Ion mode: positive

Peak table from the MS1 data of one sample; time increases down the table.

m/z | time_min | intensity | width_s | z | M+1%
143.960 | 8.04 | 1.4e1 | 5 | - | -
208.939 | 8.04 | 9.1e0 | 8 | - | -
127.964 | 8.04 | 6.1e0 | 4 | - | -
158.007 | 8.05 | 2.8e1 | 5 | - | -
112.959 | 8.05 | 1.5e1 | 5 | - | -
144.981 | 8.05 | 5.1e0 | 5 | - | -
639.243 | 8.06 | 3.8e1 | 6 | - | -
143.039 | 8.06 | 7.1e0 | 6 | - | -
165.985 | 8.07 | 7.1e0 | 3 | - | -
140.995 | 8.08 | 1.1e1 | 3 | - | -
199.990 | 8.09 | 6.1e0 | 5 | - | -
187.959 | 8.11 | 9.1e0 | 4 | - | -
143.963 | 8.12 | 1.3e1 | 4 | - | -
169.977 | 8.13 | 2.3e1 | 6 | - | -
159.967 | 8.13 | 1.8e1 | 3 | - | -
112.521 | 8.14 | 1.1e1 | 6 | - | -
113.014 | 8.14 | 1.0e1 | 16 | - | -
114.975 | 8.16 | 1.1e1 | 2 | - | -
167.981 | 8.19 | 7.1e0 | 3 | - | -
111.984 | 8.19 | 3.1e1 | 7 | - | -
241.888 | 8.19 | 1.6e1 | 12 | - | -
129.955 | 8.20 | 8.8e0 | 3 | - | -
156.971 | 8.21 | 1.7e1 | 4 | - | -
112.515 | 8.21 | 1.0e1 | 4 | - | -
125.971 | 8.21 | 6.9e0 | 4 | - | -
140.958 | 8.21 | 5.7e0 | 5 | - | -
114.971 | 8.23 | 1.3e1 | 3 | - | -
143.956 | 8.23 | 1.2e1 | 5 | - | -
149.025 | 8.23 | 1.1e1 | 3 | - | -
100.009 | 8.23 | 6.1e0 | 6 | - | -
176.970 | 8.24 | 9.1e0 | 6 | - | -
171.993 | 8.25 | 1.8e1 | 11 | - | -
112.957 | 8.25 | 1.7e1 | 6 | - | -
111.523 | 8.25 | 1.6e1 | 4 | - | -
193.157 | 8.25 | 8.6e0 | 5 | - | -
124.956 | 8.25 | 6.1e0 | 3 | - | -
165.988 | 8.26 | 1.0e1 | 5 | - | -
158.005 | 8.27 | 2.8e1 | 12 | - | -
236.937 | 8.27 | 1.0e1 | 7 | - | -
250.181 | 8.29 | 1.1e1 | 3 | - | -
175.149 | 8.29 | 8.1e0 | 5 | - | -
139.986 | 8.30 | 2.5e1 | 10 | - | -
142.967 | 8.31 | 6.1e0 | 3 | - | -
114.968 | 8.32 | 1.7e1 | 5 | - | -
111.984 | 8.35 | 3.3e1 | 15 | - | -
102.010 | 8.35 | 1.1e1 | 8 | - | -
141.957 | 8.37 | 4.1e1 | 6 | - | -
184.990 | 8.37 | 2.2e1 | 9 | - | -
110.519 | 8.37 | 6.1e0 | 5 | - | -
131.966 | 8.37 | 5.1e0 | 5 | - | -
111.520 | 8.38 | 1.8e1 | 12 | - | -
114.975 | 8.38 | 1.2e1 | 9 | - | -
100.014 | 8.38 | 8.1e0 | 7 | - | -
366.146 | 8.39 | 6.1e0 | 5 | - | -
156.972 | 8.40 | 1.6e1 | 7 | - | -
154.990 | 8.41 | 2.1e1 | 11 | - | -
130.010 | 8.41 | 1.5e1 | 6 | - | -
142.999 | 8.41 | 7.1e0 | 5 | - | -
228.195 | 8.41 | 2.9e1 | 7 | - | -
139.988 | 8.42 | 2.6e1 | 6 | - | -
169.980 | 8.42 | 2.3e1 | 8 | - | -
171.990 | 8.42 | 1.9e1 | 3 | - | -
159.964 | 8.43 | 1.6e1 | 12 | - | -
117.958 | 8.43 | 1.4e1 | 3 | - | -
140.996 | 8.43 | 9.7e0 | 4 | - | -
258.884 | 8.44 | 1.2e1 | 3 | - | -
143.965 | 8.45 | 1.2e1 | 4 | - | -
100.007 | 8.46 | 7.3e0 | 4 | - | -
139.991 | 8.49 | 2.3e1 | 4 | - | -
144.984 | 8.49 | 8.1e0 | 8 | - | -
112.515 | 8.49 | 8.1e0 | 8 | - | -
241.888 | 8.50 | 1.9e1 | 6 | - | -
143.960 | 8.51 | 1.6e1 | 6 | - | -
140.953 | 8.51 | 7.1e0 | 5 | - | -
117.969 | 8.51 | 6.1e0 | 4 | - | -
149.961 | 8.52 | 5.9e0 | 5 | - | -
156.967 | 8.52 | 7.1e0 | 3 | - | -
116.976 | 8.52 | 5.7e0 | 6 | - | -
102.012 | 8.53 | 1.1e1 | 10 | - | -
165.989 | 8.53 | 7.0e0 | 6 | - | -
111.520 | 8.57 | 1.6e1 | 10 | - | -
143.968 | 8.57 | 1.4e1 | 5 | - | -
115.966 | 8.57 | 2.2e1 | 13 | - | -
114.972 | 8.57 | 9.1e0 | 4 | - | -
262.862 | 8.58 | 6.7e0 | 5 | - | -
182.973 | 8.60 | 2.2e1 | 5 | - | -
112.961 | 8.60 | 1.8e1 | 8 | - | -
130.007 | 8.60 | 1.7e1 | 5 | - | -
112.521 | 8.60 | 8.1e0 | 4 | - | -
113.065 | 8.60 | 7.4e0 | 3 | - | -
184.989 | 8.61 | 1.5e1 | 7 | - | -
159.964 | 8.62 | 2.1e1 | 22 | - | -
143.961 | 8.63 | 1.4e1 | 3 | - | -
114.976 | 8.63 | 9.1e0 | 4 | - | -
153.986 | 8.63 | 1.0e1 | 4 | - | -
129.961 | 8.64 | 7.1e0 | 4 | - | -
213.892 | 8.66 | 6.1e0 | 7 | - | -
144.983 | 8.66 | 5.8e0 | 5 | - | -
158.004 | 8.67 | 2.7e1 | 16 | - | -
130.013 | 8.67 | 1.5e1 | 6 | - | -
141.003 | 8.68 | 7.1e0 | 4 | - | -
114.971 | 8.69 | 1.3e1 | 5 | - | -
112.520 | 8.69 | 1.2e1 | 4 | - | -
154.989 | 8.70 | 2.2e1 | 10 | - | -
141.957 | 8.71 | 3.4e1 | 5 | - | -
241.891 | 8.71 | 1.6e1 | 3 | - | -
126.963 | 8.71 | 8.1e0 | 10 | - | -
127.964 | 8.71 | 6.1e0 | 3 | - | -
182.985 | 8.73 | 2.0e1 | 6 | - | -
208.949 | 8.73 | 8.1e0 | 4 | - | -
100.510 | 8.75 | 2.1e1 | 27 | - | -
142.992 | 8.75 | 6.6e0 | 5 | - | -
102.025 | 8.76 | 1.1e1 | 4 | - | -
143.961 | 8.77 | 1.7e1 | 4 | - | -
165.994 | 8.78 | 8.1e0 | 4 | - | -
204.968 | 8.78 | 6.1e0 | 4 | - | -
109.023 | 8.79 | 5.9e0 | 7 | - | -
115.967 | 8.80 | 2.6e1 | 5 | - | -
143.963 | 8.81 | 1.7e1 | 3 | - | -
124.958 | 8.81 | 6.7e0 | 6 | - | -
154.965 | 8.82 | 7.3e0 | 5 | - | -
154.989 | 8.83 | 2.1e1 | 5 | - | -
536.332 | 8.83 | 7.1e0 | 4 | - | -
127.970 | 8.83 | 6.1e0 | 5 | - | -
145.930 | 8.85 | 1.3e1 | 9 | - | -
117.959 | 8.86 | 1.3e1 | 9 | - | -
114.974 | 8.86 | 9.1e0 | 4 | - | -
165.977 | 8.87 | 1.2e1 | 4 | - | -
125.962 | 8.88 | 6.1e0 | 3 | - | -
111.987 | 8.89 | 2.5e1 | 10 | - | -
145.962 | 8.89 | 6.1e0 | 4 | - | -
112.960 | 8.90 | 1.6e1 | 6 | - | -
258.890 | 8.90 | 1.5e1 | 5 | - | -
117.966 | 8.90 | 9.1e0 | 4 | - | -
112.515 | 8.90 | 9.1e0 | 6 | - | -
154.989 | 8.91 | 2.5e1 | 3 | - | -
143.036 | 8.91 | 7.7e0 | 6 | - | -
130.009 | 8.92 | 1.5e1 | 6 | - | -
102.014 | 8.92 | 1.2e1 | 6 | - | -
126.958 | 8.92 | 7.1e0 | 9 | - | -
117.934 | 8.92 | 5.2e0 | 5 | - | -
127.967 | 8.96 | 8.1e0 | 5 | - | -
184.985 | 8.96 | 1.8e1 | 9 | - | -
114.972 | 8.96 | 1.2e1 | 4 | - | -
141.960 | 8.97 | 4.6e1 | 12 | - | -
187.963 | 8.98 | 6.1e0 | 3 | - | -
169.978 | 9.00 | 2.0e1 | 7 | - | -
111.519 | 9.00 | 1.8e1 | 22 | - | -
101.506 | 9.01 | 6.1e0 | 3 | - | -
409.168 | 9.01 | 4.1e1 | 15 | - | -
105.070 | 9.01 | 3.3e1 | 4 | - | -
474.255 | 9.01 | 2.4e1 | 7 | - | -
147.962 | 9.01 | 6.7e0 | 4 | - | -
131.968 | 9.01 | 5.1e0 | 7 | - | -
409.159 | 9.02 | 3.3e1 | 5 | - | -
466.220 | 9.02 | 1.4e1 | 5 | - | -
111.983 | 9.04 | 2.9e1 | 9 | - | -
241.886 | 9.04 | 1.7e1 | 5 | - | -
165.989 | 9.05 | 1.3e1 | 4 | - | -
158.003 | 9.06 | 3.1e1 | 21 | - | -
117.955 | 9.06 | 1.5e1 | 3 | - | -
116.974 | 9.07 | 9.1e0 | 5 | - | -
137.992 | 9.07 | 5.6e0 | 5 | - | -
139.987 | 9.07 | 2.9e1 | 8 | - | -
105.071 | 9.08 | 3.2e1 | 6 | - | -
139.025 | 9.08 | 8.1e0 | 3 | - | -
288.289 | 9.10 | 1.3e1 | 6 | - | -
184.993 | 9.11 | 2.0e1 | 3 | - | -
433.239 | 9.12 | 2.8e1 | 4 | - | -
404.204 | 9.12 | 1.8e1 | 4 | - | -
113.019 | 9.12 | 1.1e1 | 6 | - | -
156.967 | 9.12 | 1.3e1 | 3 | - | -
154.996 | 9.13 | 1.6e1 | 5 | - | -
143.958 | 9.13 | 1.5e1 | 12 | - | -
389.191 | 9.13 | 1.3e1 | 9 | - | -
112.515 | 9.13 | 1.0e1 | 7 | - | -
147.974 | 9.13 | 6.0e0 | 6 | - | -
169.978 | 9.14 | 2.0e1 | 8 | - | -
130.007 | 9.14 | 1.5e1 | 6 | - | -
115.966 | 9.15 | 3.0e1 | 18 | - | -
258.877 | 9.15 | 1.0e1 | 4 | - | -
121.066 | 9.16 | 2.0e1 | 12 | - | -
474.251 | 9.16 | 1.7e1 | 4 | - | -
165.989 | 9.16 | 9.1e0 | 3 | - | -
158.007 | 9.17 | 2.7e1 | 4 | - | -
433.240 | 9.18 | 2.5e1 | 4 | - | -
100.014 | 9.19 | 1.0e1 | 7 | - | -
112.520 | 9.20 | 8.1e0 | 8 | - | -
404.208 | 9.21 | 1.6e1 | 4 | - | -
474.244 | 9.22 | 2.5e1 | 3 | - | -
487.103 | 9.22 | 7.1e0 | 4 | - | -
105.073 | 9.23 | 2.8e1 | 6 | - | -
241.887 | 9.23 | 1.8e1 | 6 | - | -
434.229 | 9.23 | 9.1e0 | 3 | - | -
409.160 | 9.24 | 4.2e1 | 11 | - | -
419.234 | 9.24 | 2.9e1 | 6 | - | -
425.128 | 9.24 | 1.5e1 | 4 | - | -
114.974 | 9.25 | 7.3e0 | 2 | - | -
169.984 | 9.26 | 2.3e1 | 4 | - | -
282.208 | 9.26 | 6.1e0 | 2 | - | -
111.984 | 9.27 | 2.7e1 | 16 | - | -
139.990 | 9.27 | 2.6e1 | 6 | - | -
154.989 | 9.27 | 2.1e1 | 6 | - | -
144.987 | 9.27 | 7.1e0 | 5 | - | -
105.069 | 9.28 | 3.2e1 | 3 | - | -
112.963 | 9.28 | 1.7e1 | 6 | - | -
113.015 | 9.28 | 1.0e1 | 3 | - | -
199.991 | 9.29 | 6.1e0 | 9 | - | -
184.978 | 9.30 | 1.5e1 | 6 | - | -
100.011 | 9.30 | 8.1e0 | 8 | - | -
101.012 | 9.31 | 7.9e0 | 3 | - | -
100.509 | 9.32 | 2.9e1 | 50 | - | -
112.958 | 9.32 | 1.5e1 | 3 | - | -
143.046 | 9.33 | 8.1e0 | 4 | - | -
139.989 | 9.34 | 2.6e1 | 13 | - | -
112.965 | 9.35 | 1.9e1 | 5 | - | -
115.965 | 9.36 | 2.5e1 | 15 | - | -
110.019 | 9.37 | 3.7e1 | 122 | - | -
169.977 | 9.37 | 2.3e1 | 4 | - | -
165.986 | 9.37 | 1.2e1 | 6 | - | -
100.015 | 9.37 | 7.0e0 | 4 | - | -
141.966 | 9.39 | 4.7e1 | 3 | - | -
158.007 | 9.39 | 2.6e1 | 5 | - | -
130.008 | 9.39 | 1.7e1 | 4 | - | -
303.893 | 9.40 | 1.1e1 | 4 | - | -
149.950 | 9.41 | 8.1e0 | 5 | - | -
111.982 | 9.42 | 2.6e1 | 9 | - | -
139.026 | 9.42 | 5.1e0 | 8 | - | -
126.958 | 9.43 | 6.1e0 | 5 | - | -
141.960 | 9.44 | 4.6e1 | 3 | - | -
199.994 | 9.44 | 8.1e0 | 7 | - | -
159.962 | 9.45 | 1.5e1 | 5 | - | -
117.962 | 9.45 | 1.2e1 | 3 | - | -
184.985 | 9.47 | 2.0e1 | 7 | - | -
176.972 | 9.48 | 7.1e0 | 5 | - | -
112.514 | 9.49 | 1.0e1 | 3 | - | -
143.040 | 9.53 | 5.1e0 | 4 | - | -
158.003 | 9.55 | 3.4e1 | 14 | - | -
130.012 | 9.56 | 1.8e1 | 6 | - | -
156.968 | 9.56 | 1.5e1 | 4 | - | -
111.519 | 9.58 | 2.1e1 | 6 | - | -
113.013 | 9.60 | 1.2e1 | 8 | - | -
169.981 | 9.61 | 2.0e1 | 4 | - | -
153.987 | 9.61 | 7.1e0 | 4 | - | -
154.994 | 9.62 | 1.7e1 | 5 | - | -
130.005 | 9.62 | 1.7e1 | 3 | - | -
111.522 | 9.63 | 2.6e1 | 5 | - | -
159.963 | 9.63 | 1.2e1 | 3 | - | -
101.072 | 9.63 | 7.7e0 | 3 | - | -
117.965 | 9.64 | 1.1e1 | 3 | - | -
140.998 | 9.64 | 8.6e0 | 3 | - | -
100.009 | 9.64 | 8.3e0 | 9 | - | -
158.001 | 9.67 | 2.6e1 | 12 | - | -
112.959 | 9.67 | 1.6e1 | 4 | - | -
163.990 | 9.67 | 6.1e0 | 4 | - | -
149.950 | 9.67 | 6.1e0 | 4 | - | -
130.007 | 9.69 | 1.4e1 | 6 | - | -
258.891 | 9.69 | 1.1e1 | 4 | - | -
110.021 | 9.70 | 2.6e1 | 5 | - | -
165.991 | 9.70 | 1.0e1 | 4 | - | -
110.520 | 9.70 | 9.1e0 | 5 | - | -
275.191 | 9.70 | 6.8e0 | 5 | - | -
186.955 | 9.72 | 4.8e1 | 4 | - | -
158.004 | 9.72 | 2.6e1 | 3 | - | -
137.967 | 9.72 | 5.1e0 | 4 | - | -
143.966 | 9.73 | 1.6e1 | 3 | - | -
139.988 | 9.74 | 3.1e1 | 17 | - | -
102.010 | 9.74 | 8.1e0 | 4 | - | -
111.524 | 9.75 | 1.3e1 | 3 | - | -
113.017 | 9.75 | 9.0e0 | 7 | - | -
114.972 | 9.76 | 1.5e1 | 8 | - | -
144.984 | 9.76 | 6.1e0 | 3 | - | -
183.081 | 9.77 | 1.2e1 | 4 | - | -
171.992 | 9.78 | 1.7e1 | 9 | - | -
112.519 | 9.78 | 1.2e1 | 6 | - | -
138.983 | 9.78 | 9.6e0 | 5 | - | -
186.959 | 9.79 | 4.7e1 | 7 | - | -
147.968 | 9.79 | 6.1e0 | 4 | - | -
130.012 | 9.80 | 2.1e1 | 3 | - | -
101.008 | 9.80 | 6.0e0 | 3 | - | -
417.223 | 9.81 | 7.1e0 | 4 | - | -
114.968 | 9.82 | 1.5e1 | 3 | - | -
241.880 | 9.83 | 1.8e1 | 3 | - | -
115.965 | 9.83 | 2.4e1 | 9 | - | -
100.960 | 9.83 | 6.1e0 | 2 | - | -
141.960 | 9.84 | 4.6e1 | 3 | - | -
111.519 | 9.84 | 1.8e1 | 4 | - | -
101.512 | 9.84 | 5.1e0 | 4 | - | -
165.986 | 9.85 | 9.0e0 | 4 | - | -
101.074 | 9.86 | 9.1e0 | 3 | - | -
110.523 | 9.86 | 6.1e0 | 5 | - | -
143.047 | 9.86 | 5.1e0 | 6 | - | -
183.083 | 9.87 | 1.1e1 | 7 | - | -
159.967 | 9.88 | 1.4e1 | 8 | - | -
102.010 | 9.89 | 9.3e0 | 4 | - | -
111.982 | 9.90 | 2.1e1 | 12 | - | -
126.963 | 9.90 | 6.1e0 | 4 | - | -
143.960 | 9.91 | 2.2e1 | 5 | - | -
125.977 | 9.91 | 1.0e1 | 6 | - | -
144.982 | 9.93 | 8.2e0 | 7 | - | -
154.991 | 9.94 | 2.2e1 | 11 | - | -
113.016 | 9.95 | 1.0e1 | 4 | - | -
318.308 | 9.95 | 7.1e0 | 5 | - | -
111.521 | 9.96 | 1.9e1 | 9 | - | -
101.508 | 9.97 | 6.1e0 | 3 | - | -
138.975 | 9.98 | 7.5e0 | 6 | - | -
258.894 | 9.98 | 7.1e0 | 6 | - | -
101.066 | 9.98 | 5.4e0 | 3 | - | -
101.008 | 10.00 | 6.1e0 | 11 | - | -
275.891 | 10.02 | 7.1e0 | 4 | - | -
117.964 | 10.03 | 1.1e1 | 4 | - | -
158.003 | 10.04 | 2.1e1 | 8 | - | -
102.028 | 10.04 | 1.0e1 | 4 | - | -
100.011 | 10.04 | 8.1e0 | 4 | - | -
113.017 | 10.05 | 1.2e1 | 9 | - | -
130.010 | 10.05 | 1.0e1 | 3 | - | -
114.016 | 10.05 | 7.1e0 | 4 | - | -
101.070 | 10.05 | 1.3e1 | 8 | - | -
102.011 | 10.06 | 8.1e0 | 8 | - | -
258.890 | 10.07 | 9.1e0 | 5 | - | -
100.509 | 10.09 | 2.7e1 | 27 | - | -
143.957 | 10.09 | 1.9e1 | 6 | - | -
117.936 | 10.09 | 7.1e0 | 3 | - | -
154.989 | 10.10 | 2.7e1 | 3 | - | -
130.969 | 10.11 | 4.7e1 | 2 | - | -
115.964 | 10.11 | 2.7e1 | 13 | - | -
460.274 | 10.11 | 1.0e1 | 5 | - | -
140.958 | 10.13 | 8.1e0 | 4 | - | -
139.988 | 10.14 | 3.2e1 | 6 | - | -
112.961 | 10.14 | 1.4e1 | 2 | - | -
114.971 | 10.14 | 1.1e1 | 6 | - | -
346.289 | 10.15 | 3.0e1 | 3 | - | -
186.959 | 10.16 | 4.7e1 | 4 | - | -
158.005 | 10.16 | 2.4e1 | 8 | - | -
184.982 | 10.16 | 2.2e1 | 7 | - | -
111.982 | 10.16 | 1.9e1 | 5 | - | -
140.995 | 10.16 | 1.3e1 | 6 | - | -
253.214 | 10.16 | 7.1e0 | 3 | - | -
569.240 | 10.17 | 1.5e1 | 4 | - | -
109.021 | 10.17 | 7.1e0 | 3 | - | -
497.310 | 10.18 | 4.7e1 | 5 | - | -
366.142 | 10.18 | 1.8e1 | 4 | - | -
367.647 | 10.18 | 1.5e1 | 5 | - | -
137.969 | 10.18 | 7.1e0 | 5 | - | -
101.014 | 10.18 | 7.1e0 | 5 | - | -
261.228 | 10.19 | 2.4e1 | 5 | - | -
258.885 | 10.19 | 1.1e1 | 4 | - | -
114.014 | 10.19 | 9.1e0 | 3 | - | -
571.237 | 10.19 | 8.9e0 | 6 | - | -
731.284 | 10.20 | 2.3e1 | 8 | - | -
112.963 | 10.20 | 1.4e1 | 4 | - | -
135.120 | 10.20 | 9.1e0 | 5 | - | -
130.966 | 10.21 | 3.9e1 | 6 | - | -
695.389 | 10.21 | 1.7e1 | 4 | - | -
102.015 | 10.21 | 6.8e0 | 3 | - | -
143.042 | 10.21 | 6.1e0 | 4 | - | -
143.964 | 10.23 | 2.2e1 | 8 | - | -
337.240 | 10.24 | 2.5e1 | 5 | - | -
415.207 | 10.24 | 1.8e1 | 4 | - | -
172.004 | 10.24 | 1.0e1 | 3 | - | -
114.977 | 10.24 | 7.1e0 | 3 | - | -
699.347 | 10.25 | 4.1e1 | 7 | - | -
346.287 | 10.26 | 2.4e1 | 5 | - | -
144.982 | 10.26 | 1.0e1 | 4 | - | -
131.962 | 10.26 | 5.1e0 | 4 | - | -
154.988 | 10.27 | 2.6e1 | 7 | - | -
704.315 | 10.27 | 6.1e0 | 3 | - | -
336.281 | 10.28 | 6.1e0 | 3 | - | -
241.890 | 10.29 | 1.9e1 | 6 | - | -
112.518 | 10.29 | 1.4e1 | 18 | - | -
478.265 | 10.29 | 7.1e0 | 3 | - | -
366.141 | 10.30 | 1.5e1 | 4 | - | -
142.987 | 10.31 | 1.3e1 | 4 | - | -
569.231 | 10.31 | 1.0e1 | 4 | - | -
139.986 | 10.32 | 2.8e1 | 4 | - | -
143.960 | 10.32 | 2.2e1 | 14 | - | -
100.016 | 10.33 | 1.0e1 | 6 | - | -
102.014 | 10.33 | 9.0e0 | 4 | - | -
110.019 | 10.33 | 3.8e1 | 25 | - | -
346.297 | 10.33 | 2.4e1 | 5 | - | -
360.319 | 10.33 | 1.8e1 | 3 | - | -
111.520 | 10.34 | 2.4e1 | 11 | - | -
159.972 | 10.34 | 1.3e1 | 3 | - | -
369.151 | 10.34 | 6.1e0 | 4 | - | -
115.967 | 10.36 | 2.7e1 | 21 | - | -
139.991 | 10.37 | 3.0e1 | 5 | - | -
368.655 | 10.37 | 1.1e1 | 5 | - | -
111.985 | 10.38 | 2.0e1 | 5 | - | -
154.987 | 10.38 | 1.9e1 | 4 | - | -
165.989 | 10.38 | 1.2e1 | 5 | - | -
130.006 | 10.39 | 1.4e1 | 4 | - | -
135.123 | 10.39 | 1.0e1 | 7 | - | -
145.949 | 10.39 | 1.0e1 | 4 | - | -
139.985 | 10.40 | 3.2e1 | 4 | - | -
130.969 | 10.42 | 4.3e1 | 34 | - | -
184.984 | 10.42 | 2.3e1 | 12 | - | -
101.072 | 10.42 | 8.1e0 | 8 | - | -
101.010 | 10.42 | 6.1e0 | 4 | - | -
223.981 | 10.43 | 7.1e0 | 4 | - | -
140.999 | 10.44 | 1.6e1 | 3 | - | -
